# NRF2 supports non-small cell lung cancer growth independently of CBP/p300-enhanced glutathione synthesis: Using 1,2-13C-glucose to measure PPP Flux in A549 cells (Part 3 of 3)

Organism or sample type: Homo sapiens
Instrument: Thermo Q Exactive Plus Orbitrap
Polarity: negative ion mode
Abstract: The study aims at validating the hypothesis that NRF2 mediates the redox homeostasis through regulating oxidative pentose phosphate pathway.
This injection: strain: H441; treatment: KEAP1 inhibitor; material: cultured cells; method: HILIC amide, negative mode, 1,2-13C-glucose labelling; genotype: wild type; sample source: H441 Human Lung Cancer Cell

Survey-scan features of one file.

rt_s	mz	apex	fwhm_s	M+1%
329	191.012	3.8e5	4	-
329	88.987	4.6e6	2	-
329	61.987	2.6e6	3	-
330	114.055	1.7e6	8	-
330	119.016	1.1e6	4	-
331	133.063	7.3e5	6	-
331	133.008	7.1e5	8	-
332	89.023	3.7e6	2	-
332	88.987	4.6e6	2	-
332	113.014	1.3e6	1	-
332	87.007	6.6e5	6	-
332	132.963	6.4e5	3	-
332	116.927	2.1e6	17	-
332	134.894	3.0e5	35	-
333	132.965	6.4e5	3	-
333	111.008	5.0e6	3	-
333	194.029	3.4e6	39	-
334	61.987	2.5e6	5	-
334	91.030	1.6e6	3	-
334	78.958	2.3e6	1	-
334	87.007	6.7e5	6	-
335	191.028	4.5e5	25	-
335	89.023	3.6e6	5	-
335	116.927	2.7e6	3	-
335	113.014	1.3e6	2	-
335	178.972	5.1e5	77	-
336	111.008	4.7e6	13	-
336	136.023	1.1e6	7	-
336	191.026	4.5e5	16	-
336	196.036	4.2e5	26	-
336	88.987	4.5e6	6	-
336	168.988	3.2e6	30	-
336	61.987	2.6e6	1	-
336	113.014	1.3e6	1	-
337	78.958	2.0e6	1	-
337	213.185	3.0e5	22	-
337	132.963	5.9e5	3	-
337	112.011	1.6e6	13	-
337	91.030	1.5e6	3	-
337	78.958	2.2e6	3	-
337	190.933	3.8e5	8	-
338	132.964	6.0e5	2	-
338	195.033	2.8e6	38	-
338	134.046	2.2e6	3	-
338	156.000	3.1e5	32	-
338	113.014	1.2e6	3	-
338	236.988	4.4e5	39	-
338	82.953	2.1e6	3	-
338	119.016	1.1e6	6	-
338	114.018	3.4e5	7	-
339	89.023	3.4e6	3	-
340	88.987	3.8e6	8	-
340	87.007	5.9e5	3	-
340	91.030	1.5e6	3	-
340	191.105	3.3e5	13	-
340	116.927	3.2e6	5	-
341	61.987	3.1e6	8	-
341	134.046	2.2e6	2	-
341	142.019	8.6e5	49	-
341	113.014	1.3e6	1	-
341	132.964	6.4e5	3	-
341	133.064	4.2e5	1	-
341	78.958	2.1e6	3	-
341	191.011	4.4e5	11	-
341	133.008	6.4e5	6	-
342	112.011	1.3e6	2	-
342	136.023	1.0e6	8	-
342	133.062	5.9e5	2	-
342	132.965	4.0e5	1	-
342	90.046	4.6e5	5	-
343	82.953	2.3e6	3	-
343	191.011	3.7e5	6	-
343	132.963	6.1e5	2	10
343	119.034	4.4e5	5	-
343	102.055	3.5e5	100	-
343	190.934	3.4e5	3	-
343	155.001	4.4e6	4	-
343	113.014	1.1e6	3	-
343	133.008	5.5e5	3	-
343	112.984	5.2e5	97	-
344	78.958	1.8e6	2	-
344	117.009	6.6e5	22	-
344	61.987	3.3e6	2	-
344	91.030	1.5e6	4	-
344	87.007	6.4e5	5	-
344	133.008	5.5e5	5	-
344	90.046	4.3e5	8	-
345	155.001	4.1e6	3	-
345	133.063	5.9e5	4	9
345	61.987	3.3e6	2	-
345	113.014	1.0e6	8	-
346	78.958	1.7e6	1	-
346	343.995	9.2e5	14	-
346	119.034	4.8e5	3	-
346	132.962	4.3e5	3	-
346	119.016	1.1e6	10	-
347	82.953	2.6e6	3	-
347	191.010	3.2e5	10	-
348	155.001	4.5e6	3	-
348	111.008	3.4e6	4	-
